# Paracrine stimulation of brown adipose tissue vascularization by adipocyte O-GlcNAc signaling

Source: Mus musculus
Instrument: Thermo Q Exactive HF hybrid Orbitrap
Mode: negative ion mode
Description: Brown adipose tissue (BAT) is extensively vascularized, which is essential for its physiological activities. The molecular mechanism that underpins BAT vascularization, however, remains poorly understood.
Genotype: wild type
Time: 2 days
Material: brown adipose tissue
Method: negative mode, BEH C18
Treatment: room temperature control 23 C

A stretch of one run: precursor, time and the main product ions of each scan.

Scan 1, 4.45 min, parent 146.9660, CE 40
strong (>30%): 61.9883
weak (<5%): 57.0259 67.9081 70.0349 99.9213 115.9727 118.9661

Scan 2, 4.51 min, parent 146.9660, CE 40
strong (>30%): 61.9883
weak (<5%): 57.0427 69.0099 70.0303 98.8778 117.1381

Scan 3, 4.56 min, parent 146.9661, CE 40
strong (>30%): 61.9883
weak (<5%): 66.9478 77.9407 118.9662

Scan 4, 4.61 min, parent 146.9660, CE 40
strong (>30%): 61.9883
weak (<5%): 54.6436 64.9005 66.5443 71.0846 88.3064 113.6414 114.2316

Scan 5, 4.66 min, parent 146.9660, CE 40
strong (>30%): 61.9883
weak (<5%): 52.4042 53.7780 65.2335 71.1348 89.4919 97.6680 112.6524 117.9712 118.9661

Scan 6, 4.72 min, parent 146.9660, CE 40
strong (>30%): 61.9883
weak (<5%): 59.0101 81.9450 103.0224 126.9922

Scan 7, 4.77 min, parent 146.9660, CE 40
strong (>30%): 61.9883
weak (<5%): 54.0749 85.0639 100.1162 107.0361 110.9615 125.9556

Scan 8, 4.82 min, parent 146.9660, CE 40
strong (>30%): 61.9883
weak (<5%): 50.6697 55.9379 56.3088 57.4497 58.2850 60.4464 60.6482 72.7025 87.6358 91.3368 98.0393 127.2873

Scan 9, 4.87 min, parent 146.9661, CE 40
strong (>30%): 61.9883
weak (<5%): 89.9700 97.0422 97.0826

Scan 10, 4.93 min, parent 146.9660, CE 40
strong (>30%): 61.9883
weak (<5%): 51.4432 53.4763 55.8825 56.1677 87.3074 118.9665 123.9012

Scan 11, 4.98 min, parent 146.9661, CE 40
strong (>30%): 61.9883
weak (<5%): 53.1276 59.3494 65.3258 65.7246 82.8424 86.8547 93.2258 109.7207 113.4910 118.9664 125.6759

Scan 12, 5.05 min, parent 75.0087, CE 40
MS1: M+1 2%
strong (>30%): 75.0087
medium (5-30%): 62.7128 63.1261 65.2140 72.9932

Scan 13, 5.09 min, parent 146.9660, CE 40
strong (>30%): 61.9883
weak (<5%): 57.9306 61.9072 81.9506 118.9659

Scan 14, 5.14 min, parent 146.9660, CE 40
strong (>30%): 61.9883
weak (<5%): 51.6432 61.8706 63.3889 71.1867 71.5907 76.5603 83.4692 141.1894

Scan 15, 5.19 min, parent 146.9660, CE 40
strong (>30%): 61.9883
weak (<5%): 57.7446 65.0756 67.3488 68.9323 85.7464 105.2244

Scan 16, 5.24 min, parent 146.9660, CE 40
strong (>30%): 61.9883
weak (<5%): 53.3524 71.2618 81.4762 86.3898 100.4113 109.2765 138.5081 144.8930

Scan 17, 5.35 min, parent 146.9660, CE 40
strong (>30%): 61.9883
weak (<5%): 60.0575 64.9042 87.9320 118.9662 143.1000

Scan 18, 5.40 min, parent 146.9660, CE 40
strong (>30%): 61.9883
weak (<5%): 71.8914 79.0432 93.9192 118.9664 125.0912 135.9602

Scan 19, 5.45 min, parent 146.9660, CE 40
strong (>30%): 61.9883
weak (<5%): 60.2310 66.2457 69.8799 76.6616 100.2149 110.1499 129.2458

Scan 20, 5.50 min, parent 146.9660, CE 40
strong (>30%): 61.9883
weak (<5%): 105.0084 118.0764 118.9663 123.0099

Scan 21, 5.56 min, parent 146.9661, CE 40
strong (>30%): 61.9883
weak (<5%): 55.2670 60.2148 63.9101 83.4225 124.6277 137.5341

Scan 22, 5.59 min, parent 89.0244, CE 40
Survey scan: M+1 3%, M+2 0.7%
strong (>30%): 89.0244
weak (<5%): 76.4874

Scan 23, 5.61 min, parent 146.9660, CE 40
strong (>30%): 61.9883
weak (<5%): 54.7373 58.8603 62.3101 62.3339 69.5056 78.6014 81.2875 81.6275 90.3058 99.4214 101.2411 102.2431 117.1008

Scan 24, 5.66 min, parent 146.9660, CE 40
strong (>30%): 61.9883
weak (<5%): 73.9474 85.9700

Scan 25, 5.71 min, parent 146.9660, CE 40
strong (>30%): 61.9883
weak (<5%): 60.9100 90.8585

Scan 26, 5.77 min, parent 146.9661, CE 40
strong (>30%): 61.9883
weak (<5%): 73.0350 82.9829 144.1909

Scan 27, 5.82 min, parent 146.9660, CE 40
strong (>30%): 61.9883
weak (<5%): 50.6205 63.3966 66.4290 96.1739 96.8398 103.0525 108.7766 135.2364

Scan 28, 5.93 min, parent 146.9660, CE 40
strong (>30%): 61.9883
weak (<5%): 58.0553 59.0882 96.8829 116.8765

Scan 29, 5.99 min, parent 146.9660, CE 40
strong (>30%): 61.9883
weak (<5%): 61.8883 122.0700

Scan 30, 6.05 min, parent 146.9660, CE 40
strong (>30%): 61.9883
weak (<5%): 59.6833 62.2564
